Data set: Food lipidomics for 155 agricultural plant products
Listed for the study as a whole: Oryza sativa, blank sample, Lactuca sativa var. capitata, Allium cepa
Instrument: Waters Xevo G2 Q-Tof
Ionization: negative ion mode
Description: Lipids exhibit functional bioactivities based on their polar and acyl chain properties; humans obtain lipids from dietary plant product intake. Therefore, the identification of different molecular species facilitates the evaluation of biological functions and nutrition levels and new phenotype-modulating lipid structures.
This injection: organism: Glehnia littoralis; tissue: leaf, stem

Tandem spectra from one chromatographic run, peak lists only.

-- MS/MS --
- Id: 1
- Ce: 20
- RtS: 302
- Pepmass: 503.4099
503.413; I=999
485.396; I=13
461.429; I=52
460.426; I=150
459.421; I=498
420.393; I=25
419.413; I=27
419.390; I=72
417.414; I=75
151.003; I=14
125.023; I=29

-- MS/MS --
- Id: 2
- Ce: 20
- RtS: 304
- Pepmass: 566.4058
504.415; I=84
503.420; I=999
503.389; I=327
129.077; I=93

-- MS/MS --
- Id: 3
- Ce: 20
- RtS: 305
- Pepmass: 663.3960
596.354; I=263
451.332; I=247
162.838; I=999
160.841; I=568
158.968; I=95
158.836; I=105
100.928; I=100

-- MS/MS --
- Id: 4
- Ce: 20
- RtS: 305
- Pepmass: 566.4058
529.423; I=529
504.416; I=587
503.436; I=999
503.386; I=852
419.382; I=617

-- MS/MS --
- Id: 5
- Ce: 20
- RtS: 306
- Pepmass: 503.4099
503.411; I=999
461.428; I=33
460.424; I=182
459.419; I=428
420.391; I=27
419.390; I=65
418.407; I=13
417.412; I=48
125.022; I=40

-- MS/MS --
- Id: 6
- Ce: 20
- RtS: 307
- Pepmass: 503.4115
503.411; I=999
485.406; I=21
461.441; I=13
461.414; I=16
460.420; I=174
459.421; I=467
420.398; I=25
419.393; I=52
418.415; I=18
418.382; I=15
417.414; I=49
395.464; I=13
125.023; I=32
122.037; I=18

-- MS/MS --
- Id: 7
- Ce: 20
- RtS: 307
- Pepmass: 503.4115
503.413; I=999
461.426; I=13
460.424; I=149
459.421; I=411
421.399; I=11
420.407; I=42
420.369; I=14
419.391; I=44
419.367; I=21
418.417; I=17
417.405; I=47
151.005; I=16
125.027; I=32
122.037; I=29

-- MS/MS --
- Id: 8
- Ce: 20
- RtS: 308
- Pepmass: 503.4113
503.413; I=999
485.397; I=30
461.427; I=46
460.426; I=138
459.420; I=474
420.396; I=32
419.418; I=15
419.384; I=73
418.412; I=14
417.422; I=40
417.378; I=44
396.398; I=12
151.002; I=31
125.024; I=24

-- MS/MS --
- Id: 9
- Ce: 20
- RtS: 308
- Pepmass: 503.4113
503.413; I=999
485.402; I=16
461.440; I=13
460.432; I=160
460.323; I=12
459.656; I=12
459.542; I=30
459.421; I=419
420.401; I=23
419.384; I=49
417.418; I=58
395.368; I=18
151.003; I=21
125.026; I=30

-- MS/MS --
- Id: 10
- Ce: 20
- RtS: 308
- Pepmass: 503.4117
503.410; I=999
485.403; I=29
461.418; I=34
460.426; I=212
460.384; I=40
459.651; I=26
459.525; I=58
459.418; I=443
420.389; I=23
419.392; I=81
418.415; I=20
417.414; I=50
151.002; I=45
125.024; I=57

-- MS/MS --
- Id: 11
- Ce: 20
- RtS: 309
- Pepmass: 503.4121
503.414; I=999
485.372; I=19
461.428; I=39
460.440; I=58
460.412; I=82
459.477; I=16
459.421; I=490
435.419; I=13
420.397; I=18
419.395; I=55
417.413; I=46
342.108; I=13
125.023; I=23
122.036; I=19

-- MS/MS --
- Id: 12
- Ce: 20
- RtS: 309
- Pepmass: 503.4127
503.412; I=999
461.430; I=24
460.419; I=91
459.422; I=316
431.415; I=36
420.400; I=17
419.403; I=16
419.376; I=32
417.406; I=80
394.415; I=12
387.283; I=12
151.092; I=13
125.028; I=94
107.915; I=13

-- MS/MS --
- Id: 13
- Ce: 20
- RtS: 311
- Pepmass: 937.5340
937.533; I=999
893.523; I=30
892.532; I=44
891.529; I=64
613.229; I=52
612.220; I=161
543.203; I=53
542.211; I=114
541.835; I=51
541.719; I=30
541.216; I=296
540.198; I=32
527.187; I=90
526.185; I=158

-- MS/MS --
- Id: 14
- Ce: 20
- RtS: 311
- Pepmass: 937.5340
937.531; I=999
892.532; I=38
892.485; I=33
891.518; I=103
615.239; I=29
613.233; I=85
612.227; I=61
542.213; I=137
541.210; I=323
540.209; I=72
539.190; I=33
527.187; I=26
526.190; I=141
509.225; I=28

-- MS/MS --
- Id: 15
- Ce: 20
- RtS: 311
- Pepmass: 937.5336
937.532; I=999
893.546; I=32
892.526; I=70
891.543; I=56
614.237; I=31
613.232; I=80
612.227; I=36
543.210; I=47
542.211; I=188
541.206; I=365
540.191; I=66
527.180; I=58
526.221; I=30
526.183; I=123

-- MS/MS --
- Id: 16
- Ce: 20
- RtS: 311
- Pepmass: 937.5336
937.529; I=999
893.532; I=34
892.535; I=54
891.526; I=86
614.232; I=31
613.215; I=47
612.223; I=44
543.211; I=60
542.211; I=103
541.204; I=282
540.204; I=52
539.198; I=30
527.184; I=57
526.187; I=128

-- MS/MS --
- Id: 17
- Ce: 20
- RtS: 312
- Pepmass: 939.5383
939.537; I=999
937.533; I=387
893.533; I=85
892.533; I=102
614.231; I=56
613.224; I=55
544.218; I=53
543.209; I=175
542.214; I=273
541.207; I=326
540.196; I=55
528.186; I=70
527.187; I=119
526.191; I=105

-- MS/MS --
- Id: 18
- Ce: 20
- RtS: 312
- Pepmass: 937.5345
937.533; I=999
893.531; I=42
892.524; I=61
891.528; I=90
614.234; I=34
613.232; I=60
612.228; I=64
543.211; I=55
542.212; I=126
541.209; I=303
540.204; I=65
528.193; I=25
527.189; I=50
526.184; I=138

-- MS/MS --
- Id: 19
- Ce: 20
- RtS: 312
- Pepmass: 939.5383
939.534; I=999
937.532; I=403
893.516; I=74
892.524; I=97
614.230; I=70
613.222; I=53
612.227; I=56
543.213; I=135
542.212; I=294
541.207; I=205
540.202; I=65
528.193; I=79
527.190; I=151
526.188; I=133

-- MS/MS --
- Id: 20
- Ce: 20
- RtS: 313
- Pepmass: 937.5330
937.530; I=999
893.530; I=23
892.525; I=56
891.529; I=61
614.225; I=18
613.228; I=36
612.218; I=52
543.210; I=46
542.209; I=104
541.207; I=202
540.194; I=43
528.187; I=17
527.189; I=42
526.182; I=87

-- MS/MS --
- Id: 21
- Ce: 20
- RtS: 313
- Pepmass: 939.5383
939.533; I=999
937.529; I=407
893.525; I=79
892.527; I=129
614.229; I=64
613.224; I=88
544.208; I=43
543.210; I=150
542.209; I=277
541.207; I=268
540.198; I=81
528.184; I=80
527.188; I=101
526.187; I=110

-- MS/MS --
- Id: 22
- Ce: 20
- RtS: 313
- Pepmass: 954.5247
954.534; I=999
952.543; I=55
909.568; I=25
894.499; I=36
893.550; I=23
893.495; I=32
892.451; I=24
613.217; I=24
557.204; I=35
544.199; I=32
543.213; I=34
542.226; I=93
541.207; I=117
314.141; I=51

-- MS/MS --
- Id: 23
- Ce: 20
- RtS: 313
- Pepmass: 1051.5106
1051.501; I=175
995.482; I=34
993.826; I=25
993.477; I=41
696.149; I=48
635.183; I=23
619.132; I=24
160.020; I=32
159.978; I=264
158.976; I=999
157.021; I=25
156.979; I=73
101.934; I=33
100.935; I=191

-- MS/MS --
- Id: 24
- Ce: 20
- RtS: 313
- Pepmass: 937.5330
937.532; I=999
893.531; I=35
892.533; I=72
891.524; I=69
614.230; I=28
613.228; I=64
612.226; I=52
543.208; I=57
542.212; I=133
541.209; I=283
540.200; I=64
528.187; I=17
527.188; I=62
526.187; I=127

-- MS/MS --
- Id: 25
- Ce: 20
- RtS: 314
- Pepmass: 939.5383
939.535; I=999
937.529; I=416
894.529; I=40
893.533; I=58
892.524; I=102
614.236; I=78
613.224; I=61
543.208; I=154
542.211; I=256
541.208; I=273
540.197; I=62
528.187; I=54
527.190; I=119
526.187; I=101

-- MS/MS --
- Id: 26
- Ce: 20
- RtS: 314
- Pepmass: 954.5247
954.538; I=999
952.553; I=326
893.550; I=190
892.607; I=98
892.517; I=98
614.210; I=199
543.204; I=287
542.213; I=308
538.199; I=74
530.172; I=67
529.193; I=51
527.183; I=330
526.174; I=61
465.487; I=50

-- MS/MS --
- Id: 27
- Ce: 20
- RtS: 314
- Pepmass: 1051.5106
1051.512; I=146
994.495; I=26
993.473; I=61
975.502; I=23
717.659; I=25
697.178; I=132
696.152; I=25
666.118; I=23
544.306; I=46
159.973; I=310
158.974; I=999
156.980; I=36
101.937; I=52
100.933; I=166

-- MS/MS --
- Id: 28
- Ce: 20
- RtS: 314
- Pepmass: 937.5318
937.532; I=999
893.529; I=32
892.525; I=55
891.529; I=86
614.232; I=31
613.225; I=60
612.223; I=49
543.209; I=57
542.211; I=152
541.207; I=311
540.201; I=74
528.191; I=22
527.188; I=57
526.185; I=138

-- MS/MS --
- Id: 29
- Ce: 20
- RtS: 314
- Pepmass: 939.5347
939.534; I=999
937.530; I=571
893.534; I=75
892.532; I=112
614.227; I=50
613.224; I=72
612.224; I=78
543.207; I=154
542.210; I=287
541.206; I=313
540.196; I=70
528.188; I=78
527.190; I=126
526.185; I=125

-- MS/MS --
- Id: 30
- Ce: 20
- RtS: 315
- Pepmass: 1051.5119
1051.519; I=113
994.476; I=39
975.477; I=43
698.163; I=118
697.162; I=78
605.136; I=23
160.979; I=30
159.979; I=68
159.971; I=54
158.976; I=999
101.935; I=50
100.931; I=291

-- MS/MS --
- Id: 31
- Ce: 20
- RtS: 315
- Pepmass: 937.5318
937.534; I=999
893.531; I=46
892.530; I=53
891.530; I=82
614.233; I=25
613.231; I=47
612.227; I=51
543.210; I=60
542.212; I=142
541.210; I=285
540.203; I=62
528.185; I=25
527.190; I=61
526.186; I=127

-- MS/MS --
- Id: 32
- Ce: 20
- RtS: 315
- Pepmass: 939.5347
939.538; I=999
937.534; I=560
893.533; I=83
892.529; I=120
614.235; I=57
613.225; I=76
612.221; I=53
543.213; I=168
542.212; I=255
541.206; I=298
540.202; I=67
528.189; I=74
527.188; I=125
526.184; I=147

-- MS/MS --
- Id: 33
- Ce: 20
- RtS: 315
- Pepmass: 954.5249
954.535; I=999
952.560; I=472
907.493; I=64
894.494; I=36
893.534; I=37
761.188; I=41
573.208; I=43
543.218; I=134
543.191; I=69
543.110; I=107
542.201; I=120
541.204; I=45
526.184; I=66
364.658; I=41

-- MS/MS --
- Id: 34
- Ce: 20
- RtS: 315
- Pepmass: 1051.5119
1051.511; I=93
976.515; I=21
961.454; I=25
698.156; I=29
697.169; I=66
665.119; I=26
647.130; I=50
160.969; I=20
159.975; I=92
158.976; I=999
156.982; I=46
102.008; I=28
100.993; I=28
100.931; I=194

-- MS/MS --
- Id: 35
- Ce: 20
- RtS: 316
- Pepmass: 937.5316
937.532; I=999
893.532; I=36
892.531; I=61
891.526; I=79
614.232; I=31
613.229; I=54
612.222; I=48
543.206; I=54
542.211; I=162
541.209; I=284
540.201; I=70
528.191; I=20
527.188; I=64
526.186; I=120

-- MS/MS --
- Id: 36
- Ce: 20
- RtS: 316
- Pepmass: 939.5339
939.537; I=999
937.530; I=484
893.528; I=67
892.531; I=96
614.226; I=64
613.227; I=73
612.226; I=52
543.209; I=162
542.209; I=289
541.209; I=284
540.202; I=59
528.182; I=72
527.189; I=112
526.186; I=109

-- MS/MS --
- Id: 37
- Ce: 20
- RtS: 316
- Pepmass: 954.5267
954.526; I=999
952.800; I=30
952.541; I=241
936.062; I=30
906.513; I=30
891.496; I=38
825.386; I=37
615.224; I=53
544.222; I=30
542.231; I=110
542.182; I=61
541.196; I=31
528.197; I=44
479.125; I=41

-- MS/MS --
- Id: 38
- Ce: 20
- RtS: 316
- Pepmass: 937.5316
937.530; I=999
893.534; I=32
892.530; I=64
891.525; I=80
614.227; I=39
613.228; I=58
612.223; I=52
543.209; I=46
542.212; I=132
541.207; I=281
540.201; I=60
528.190; I=21
527.188; I=48
526.183; I=104

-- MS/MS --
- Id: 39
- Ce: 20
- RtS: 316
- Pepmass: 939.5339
939.535; I=999
937.534; I=501
893.529; I=93
892.527; I=131
614.232; I=67
613.227; I=74
544.224; I=53
543.208; I=137
542.212; I=258
541.206; I=267
540.206; I=47
528.189; I=70
527.189; I=107
526.187; I=134

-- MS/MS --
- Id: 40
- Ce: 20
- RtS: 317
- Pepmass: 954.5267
954.540; I=999
952.548; I=263
891.526; I=62
876.460; I=32
615.247; I=53
614.232; I=43
589.179; I=25
588.201; I=35
552.171; I=78
551.185; I=27
543.215; I=95
542.207; I=77
528.850; I=28
523.196; I=44

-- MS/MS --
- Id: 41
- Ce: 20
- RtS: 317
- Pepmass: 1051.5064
1051.509; I=224
994.536; I=29
993.484; I=31
697.150; I=64
696.142; I=56
541.062; I=32
160.060; I=35
159.978; I=112
158.975; I=999
157.997; I=62
156.972; I=146
101.932; I=52
100.934; I=68
100.927; I=44

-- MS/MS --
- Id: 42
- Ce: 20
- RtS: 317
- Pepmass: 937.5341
937.534; I=999
893.526; I=39
892.534; I=56
891.526; I=83
614.233; I=23
613.228; I=49
612.223; I=47
543.215; I=48
542.210; I=146
541.208; I=336
540.202; I=75
528.182; I=23
527.187; I=65
526.187; I=111

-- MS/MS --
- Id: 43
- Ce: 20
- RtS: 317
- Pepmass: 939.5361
939.537; I=999
937.531; I=524
894.535; I=47
893.526; I=97
892.533; I=89
613.225; I=79
544.191; I=54
543.213; I=163
542.212; I=305
541.211; I=301
540.204; I=87
528.193; I=57
527.189; I=140
526.188; I=131

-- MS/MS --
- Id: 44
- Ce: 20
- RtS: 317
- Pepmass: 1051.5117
1051.508; I=215
994.417; I=26
993.481; I=68
975.451; I=38
963.450; I=166
698.175; I=34
697.177; I=59
697.142; I=34
666.123; I=28
159.969; I=25
158.974; I=999
158.040; I=46
100.936; I=430
100.930; I=151

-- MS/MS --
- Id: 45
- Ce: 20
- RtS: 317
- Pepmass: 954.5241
954.531; I=999
952.569; I=82
895.536; I=38
894.521; I=32
893.571; I=31
628.206; I=39
543.223; I=70
542.216; I=228
542.189; I=51
541.222; I=34
528.198; I=43
510.214; I=42
485.199; I=52
282.230; I=47

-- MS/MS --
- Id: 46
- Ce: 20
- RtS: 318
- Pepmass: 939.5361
939.535; I=999
937.531; I=510
893.527; I=69
892.534; I=109
891.506; I=35
614.230; I=71
613.225; I=80
543.210; I=188
542.208; I=229
541.206; I=271
540.204; I=64
528.186; I=55
527.187; I=88
526.194; I=129

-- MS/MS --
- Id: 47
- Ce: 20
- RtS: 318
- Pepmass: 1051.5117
1051.501; I=174
994.464; I=71
699.185; I=35
697.164; I=89
696.178; I=35
665.160; I=41
312.094; I=58
277.183; I=53
159.977; I=103
159.042; I=34
158.975; I=999
156.978; I=46
101.936; I=60
100.936; I=378

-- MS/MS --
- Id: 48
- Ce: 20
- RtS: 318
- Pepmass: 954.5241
954.535; I=999
952.574; I=172
894.477; I=75
616.247; I=39
614.237; I=38
613.222; I=79
612.195; I=46
598.210; I=25
557.183; I=57
545.238; I=44
543.218; I=157
542.207; I=44
541.192; I=26
539.220; I=49

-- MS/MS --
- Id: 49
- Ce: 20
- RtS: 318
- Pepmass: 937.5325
937.530; I=999
893.526; I=46
892.509; I=71
891.535; I=84
614.220; I=19
613.224; I=49
612.227; I=39
543.213; I=72
542.209; I=121
541.206; I=274
540.199; I=77
527.184; I=56
526.187; I=109
483.191; I=14

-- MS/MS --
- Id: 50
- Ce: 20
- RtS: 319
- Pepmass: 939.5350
939.535; I=999
937.531; I=500
893.531; I=88
892.535; I=62
891.516; I=33
614.230; I=63
612.223; I=44
543.202; I=183
542.210; I=267
541.211; I=216
540.193; I=72
528.187; I=72
527.188; I=108
526.184; I=116

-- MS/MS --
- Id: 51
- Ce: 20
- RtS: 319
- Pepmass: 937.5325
937.532; I=999
893.526; I=38
892.532; I=44
891.531; I=96
614.230; I=21
613.230; I=27
612.219; I=47
543.208; I=55
542.213; I=126
541.209; I=281
540.202; I=60
528.194; I=20
527.172; I=58
526.182; I=118

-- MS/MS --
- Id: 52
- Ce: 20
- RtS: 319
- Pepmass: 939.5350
939.533; I=999
937.530; I=522
893.538; I=69
892.536; I=94
614.212; I=76
613.220; I=63
544.209; I=48
543.210; I=130
542.210; I=223
541.414; I=51
541.206; I=278
528.179; I=84
527.193; I=104
526.192; I=110

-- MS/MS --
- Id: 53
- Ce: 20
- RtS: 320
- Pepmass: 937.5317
937.528; I=999
893.534; I=31
892.527; I=108
891.522; I=72
614.231; I=29
613.217; I=37
612.215; I=50
544.218; I=29
543.210; I=48
542.206; I=139
541.207; I=260
540.198; I=39
527.199; I=79
526.187; I=104

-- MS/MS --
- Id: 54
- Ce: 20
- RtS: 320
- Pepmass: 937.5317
937.535; I=999
893.517; I=33
892.539; I=41
891.526; I=62
877.735; I=41
613.238; I=43
612.220; I=20
543.197; I=46
542.212; I=150
541.205; I=275
540.209; I=39
539.192; I=18
527.181; I=50
526.192; I=76

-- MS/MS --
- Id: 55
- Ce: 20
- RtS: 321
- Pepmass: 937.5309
937.529; I=999
893.515; I=81
892.539; I=48
891.533; I=57
757.486; I=36
613.213; I=70
612.209; I=55
611.793; I=23
543.206; I=44
542.211; I=105
541.206; I=257
540.204; I=43
527.187; I=75
526.187; I=194

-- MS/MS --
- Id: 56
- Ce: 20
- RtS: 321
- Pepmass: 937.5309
937.530; I=999
892.550; I=36
891.536; I=102
649.540; I=36
613.234; I=95
612.206; I=38
542.241; I=40
542.201; I=101
541.205; I=295
541.158; I=83
539.188; I=50
528.187; I=83
527.186; I=90
526.183; I=150

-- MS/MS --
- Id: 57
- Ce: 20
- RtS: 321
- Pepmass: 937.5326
937.532; I=999
894.560; I=19
893.527; I=22
892.494; I=94
595.228; I=26
542.203; I=140
541.236; I=142
541.186; I=48
540.190; I=56
528.179; I=42
527.191; I=18
527.164; I=20
526.191; I=177
483.223; I=18

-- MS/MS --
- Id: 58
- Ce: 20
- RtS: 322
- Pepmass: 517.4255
517.431; I=999
499.407; I=18
475.448; I=16
474.446; I=283
474.399; I=36
473.580; I=56
473.435; I=478
434.407; I=27
433.405; I=81
431.413; I=39
136.045; I=64
125.032; I=16
125.023; I=26
122.032; I=33

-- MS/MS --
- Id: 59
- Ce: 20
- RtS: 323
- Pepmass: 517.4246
517.429; I=999
500.425; I=14
500.388; I=15
475.448; I=16
474.443; I=103
474.396; I=11
473.436; I=352
433.409; I=125
431.447; I=17
431.422; I=14
413.424; I=14
276.204; I=19
150.981; I=15
122.030; I=43

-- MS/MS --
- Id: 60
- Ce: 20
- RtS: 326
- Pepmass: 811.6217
767.650; I=63
767.595; I=55
766.634; I=378
766.603; I=555
765.621; I=999
764.587; I=60
751.615; I=55
309.165; I=68
280.238; I=139
256.219; I=60
220.132; I=60
150.066; I=155
149.058; I=92
131.117; I=50

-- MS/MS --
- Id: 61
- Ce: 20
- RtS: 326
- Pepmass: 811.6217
766.588; I=999
765.622; I=438
461.130; I=333
267.939; I=631
258.315; I=315
201.916; I=876
197.805; I=648
180.835; I=350
155.011; I=315
107.847; I=386

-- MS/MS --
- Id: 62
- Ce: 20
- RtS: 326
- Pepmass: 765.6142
765.616; I=754
749.580; I=183
747.594; I=159
696.114; I=63
573.448; I=133
504.407; I=85
503.386; I=121
488.368; I=93
435.322; I=199
367.257; I=85
340.222; I=71
202.094; I=60
188.070; I=106
149.061; I=999

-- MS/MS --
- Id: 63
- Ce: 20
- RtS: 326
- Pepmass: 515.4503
474.453; I=78
473.440; I=90
398.405; I=95
397.390; I=674
396.399; I=707
395.400; I=966
395.379; I=999

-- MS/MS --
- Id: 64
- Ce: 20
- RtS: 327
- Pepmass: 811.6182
764.513; I=539
678.275; I=360
447.295; I=999
353.270; I=659
149.066; I=440

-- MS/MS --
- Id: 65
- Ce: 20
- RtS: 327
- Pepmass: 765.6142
765.612; I=938
750.600; I=96
748.610; I=124
747.598; I=212
733.603; I=155
503.388; I=162
436.333; I=126
435.327; I=88
421.302; I=110
420.300; I=114
411.254; I=77
279.224; I=69
150.061; I=76
149.060; I=999

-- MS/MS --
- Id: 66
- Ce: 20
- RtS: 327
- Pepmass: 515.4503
473.426; I=867
396.393; I=103
395.394; I=999
381.816; I=132
381.183; I=52

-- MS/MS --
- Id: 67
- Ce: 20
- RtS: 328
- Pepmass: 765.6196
765.625; I=392
751.614; I=77
750.604; I=123
748.602; I=133
747.611; I=92
732.560; I=123
639.516; I=104
571.432; I=94
504.380; I=131
503.383; I=171
438.326; I=61
435.327; I=169
150.070; I=153
149.060; I=999

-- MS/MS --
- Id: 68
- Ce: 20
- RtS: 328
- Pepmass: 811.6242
766.580; I=178
765.631; I=207
765.567; I=163
753.456; I=326
572.442; I=244
488.358; I=303
477.447; I=281
354.337; I=163
351.324; I=192
311.295; I=163
279.238; I=999
255.236; I=170
186.912; I=799
101.002; I=155

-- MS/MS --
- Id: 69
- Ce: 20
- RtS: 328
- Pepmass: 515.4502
396.417; I=146
396.381; I=365
395.391; I=999
395.358; I=165

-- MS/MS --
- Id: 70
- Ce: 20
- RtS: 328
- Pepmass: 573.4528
573.458; I=193
571.543; I=38
556.427; I=33
452.476; I=97
448.540; I=27
448.487; I=28
448.434; I=737
447.422; I=416
167.029; I=28
149.032; I=85
127.027; I=126
125.027; I=999
125.015; I=228
107.009; I=29

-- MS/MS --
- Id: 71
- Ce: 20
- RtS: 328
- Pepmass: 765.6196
765.623; I=633
750.595; I=94
747.601; I=147
639.515; I=87
624.490; I=78
572.462; I=110
571.455; I=159
556.419; I=123
503.389; I=120
435.323; I=192
367.263; I=201
352.240; I=84
150.068; I=70
149.061; I=999

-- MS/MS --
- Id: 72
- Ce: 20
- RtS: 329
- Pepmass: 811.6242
766.649; I=444
765.665; I=150
764.507; I=122
419.138; I=71
367.360; I=122
326.306; I=102
279.228; I=610
277.222; I=999

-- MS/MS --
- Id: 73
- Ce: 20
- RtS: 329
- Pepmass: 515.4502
397.398; I=126
396.386; I=999
395.409; I=192
395.383; I=777

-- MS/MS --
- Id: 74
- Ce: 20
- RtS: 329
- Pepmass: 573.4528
573.448; I=102
448.404; I=26
447.425; I=211
392.066; I=34
167.029; I=24
164.838; I=40
125.026; I=999

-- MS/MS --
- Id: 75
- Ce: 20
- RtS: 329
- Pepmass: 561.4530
560.512; I=999

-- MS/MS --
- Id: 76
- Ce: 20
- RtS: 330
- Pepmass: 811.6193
811.610; I=183
794.584; I=90
764.644; I=148
500.171; I=105
465.286; I=98
354.345; I=113
353.355; I=215
279.230; I=332
278.230; I=70
277.209; I=199
238.977; I=999
196.035; I=70

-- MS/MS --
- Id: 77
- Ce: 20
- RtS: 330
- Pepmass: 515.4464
397.385; I=398
396.385; I=481
395.379; I=999
330.034; I=268
171.102; I=185

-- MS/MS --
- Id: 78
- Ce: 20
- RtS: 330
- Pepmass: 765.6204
765.620; I=426
750.598; I=125
748.593; I=77
747.590; I=127
732.571; I=108
700.498; I=163
640.511; I=132
639.503; I=109
571.444; I=165
556.433; I=92
504.394; I=127
488.370; I=251
435.332; I=156
149.061; I=999

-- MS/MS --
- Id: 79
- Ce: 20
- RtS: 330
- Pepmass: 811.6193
438.959; I=102
354.356; I=231
354.339; I=212
353.347; I=462
279.228; I=161
278.216; I=74
277.246; I=74
277.216; I=999

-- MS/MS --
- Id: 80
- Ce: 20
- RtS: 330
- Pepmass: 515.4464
473.457; I=79
396.394; I=55
395.982; I=150
395.393; I=999

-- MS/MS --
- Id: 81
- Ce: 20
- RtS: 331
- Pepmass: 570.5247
570.530; I=999
557.813; I=7
452.479; I=22
451.473; I=15
450.470; I=100
447.422; I=6
172.964; I=7
125.023; I=33

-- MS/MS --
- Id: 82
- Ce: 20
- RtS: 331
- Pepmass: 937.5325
937.527; I=999
893.678; I=17
893.559; I=22
892.569; I=20
891.520; I=44
613.215; I=42
543.211; I=26
542.204; I=70
541.205; I=259
540.207; I=37
537.242; I=17
528.168; I=48
527.198; I=33
526.185; I=169

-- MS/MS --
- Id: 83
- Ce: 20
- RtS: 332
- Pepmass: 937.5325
937.535; I=999
893.512; I=31
892.554; I=50
891.518; I=32
615.235; I=36
614.231; I=37
612.202; I=46
543.213; I=47
542.217; I=144
541.204; I=396
540.207; I=90
528.180; I=58
527.182; I=31
526.190; I=132

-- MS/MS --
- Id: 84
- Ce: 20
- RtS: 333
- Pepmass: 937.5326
937.534; I=999
893.531; I=31
892.526; I=49
891.515; I=97
613.237; I=46
543.209; I=51
543.135; I=23
542.206; I=145
541.209; I=260
540.200; I=54
537.212; I=27
528.192; I=30
527.183; I=26
526.183; I=112

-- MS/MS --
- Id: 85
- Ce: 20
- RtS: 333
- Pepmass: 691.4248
648.364; I=144
415.217; I=144
279.237; I=266
277.220; I=611
261.184; I=532
162.837; I=884
162.812; I=180
160.851; I=791
160.833; I=266
158.979; I=999
100.927; I=151

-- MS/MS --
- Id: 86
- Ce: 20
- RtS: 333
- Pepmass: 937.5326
937.529; I=999
892.532; I=28
891.535; I=75
614.229; I=31
613.229; I=44
612.238; I=28
543.209; I=29
542.214; I=99
541.207; I=261
540.208; I=53
539.191; I=24
528.176; I=37
527.189; I=33
526.184; I=110

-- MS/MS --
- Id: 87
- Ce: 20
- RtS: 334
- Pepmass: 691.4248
658.299; I=165
616.407; I=176
423.417; I=78
408.381; I=473
236.944; I=66
220.952; I=98
162.849; I=214
162.839; I=289
160.845; I=999
160.829; I=542
159.975; I=84
158.985; I=150
158.973; I=55
100.930; I=453

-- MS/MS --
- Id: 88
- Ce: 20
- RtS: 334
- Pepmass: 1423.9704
1423.969; I=918
533.440; I=24
532.444; I=238
531.442; I=999

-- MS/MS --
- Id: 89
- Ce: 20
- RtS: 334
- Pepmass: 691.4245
605.373; I=83
531.434; I=194
433.233; I=116
217.910; I=213
164.834; I=92
162.838; I=111
160.977; I=236
160.842; I=999
159.970; I=116
100.936; I=365
100.925; I=92

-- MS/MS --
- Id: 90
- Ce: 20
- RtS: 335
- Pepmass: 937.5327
937.528; I=999
892.533; I=66
891.530; I=52
614.204; I=20
613.213; I=38
612.229; I=59
612.172; I=12
542.210; I=117
541.207; I=254
540.208; I=75
540.177; I=15
528.195; I=9
527.181; I=68
526.184; I=90

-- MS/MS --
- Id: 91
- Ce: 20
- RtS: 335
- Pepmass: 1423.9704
1423.976; I=731
532.558; I=20
532.447; I=272
531.439; I=999
